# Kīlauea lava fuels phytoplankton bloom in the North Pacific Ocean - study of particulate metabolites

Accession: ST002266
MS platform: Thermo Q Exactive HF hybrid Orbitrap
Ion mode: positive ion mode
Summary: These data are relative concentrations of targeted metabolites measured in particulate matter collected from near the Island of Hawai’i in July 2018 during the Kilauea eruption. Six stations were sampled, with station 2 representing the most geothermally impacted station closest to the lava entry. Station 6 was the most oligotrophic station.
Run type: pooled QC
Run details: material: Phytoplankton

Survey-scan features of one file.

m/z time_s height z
258.8178 42 1.5e7 -
196.8651 42 1.4e7 -
198.8622 42 1.4e7 -
138.9065 42 1.3e7 -
140.9035 42 8.7e6 -
440.7258 42 6.4e6 -
96.9223 42 6.3e6 -
442.7229 42 4.9e6 -
302.8137 42 4.5e6 1
200.8592 42 4.3e6 -
498.6845 42 4.2e6 -
500.6813 42 3.9e6 -
360.7724 42 3.7e6 1
272.7947 42 3.3e6 -
558.6396 42 2.9e6 -
418.7310 42 2.8e6 -
300.8166 42 2.7e6 -
556.6428 42 2.6e6 -
358.7753 42 2.5e6 -
270.7977 42 2.5e6 -
420.7282 42 2.2e6 -
476.6901 42 2.1e6 -
478.6872 42 2.1e6 -
536.6456 42 2.0e6 -
98.9192 42 2.0e6 -
502.6778 42 1.9e6 -
560.6355 42 1.9e6 -
616.5981 42 1.8e6 -
192.0618 42 1.8e6 -
614.6013 42 1.7e6 -
618.5937 42 1.6e6 -
534.6486 42 1.5e6 -
496.6873 42 1.5e6 -
142.9006 42 1.5e6 -
676.5526 42 1.4e6 -
126.8955 42 1.3e6 -
416.7340 42 1.3e6 -
184.8995 42 1.3e6 -
732.5168 42 1.3e6 -
538.6422 42 1.3e6 -
674.5573 42 1.3e6 -
594.6039 42 1.2e6 -
376.7486 42 1.2e6 -
398.7411 42 1.2e6 -
422.7252 42 1.2e6 -
328.7569 42 1.2e6 -
480.6841 42 1.2e6 -
364.7667 42 1.1e6 -
212.8390 42 1.1e6 -
124.8975 42 1.1e6 -
554.6439 42 1.0e6 -
214.8361 42 1.0e6 -
318.7907 42 1.0e6 -
592.6069 42 9.8e5 -
200.8771 42 9.7e5 -
474.6927 42 9.7e5 -
167.9674 42 9.2e5 -
712.5184 42 9.0e5 -
652.5629 42 8.9e5 -
672.5618 42 8.9e5 -
456.6975 42 8.7e5 -
458.6950 42 8.4e5 -
790.4752 42 8.3e5 -
654.5588 42 8.3e5 -
183.9450 42 7.9e5 -
710.5225 42 7.7e5 -
516.6516 42 7.6e5 -
112.8961 42 7.4e5 -
514.6538 42 7.2e5 -
436.7045 42 6.9e5 -
574.6116 42 6.8e5 -
378.7457 42 6.8e5 -
216.9228 42 2.8e7 -
206.8940 42 1.9e7 -
208.8910 42 1.3e7 -
264.8526 42 1.2e7 -
266.8496 42 1.2e7 -
324.8083 42 8.8e6 -
218.9198 42 8.5e6 -
382.7669 42 8.2e6 -
90.9772 42 7.3e6 -
322.8112 42 6.8e6 -
392.7957 42 6.8e6 -
380.7699 42 5.5e6 -
384.7640 42 5.5e6 -
332.8400 42 5.4e6 -
390.7986 42 5.3e6 -
334.8370 42 5.2e6 -
274.8813 42 5.0e6 -
450.7546 42 4.4e6 -
326.8054 42 4.1e6 -
276.8785 42 3.5e6 -
268.8467 42 3.3e6 -
394.7930 42 3.3e6 -
252.8869 42 3.3e6 -
508.7133 42 3.0e6 -
448.7575 42 2.8e6 -
438.7287 42 2.8e6 -
312.8426 42 2.8e6 -
370.8014 42 2.7e6 -
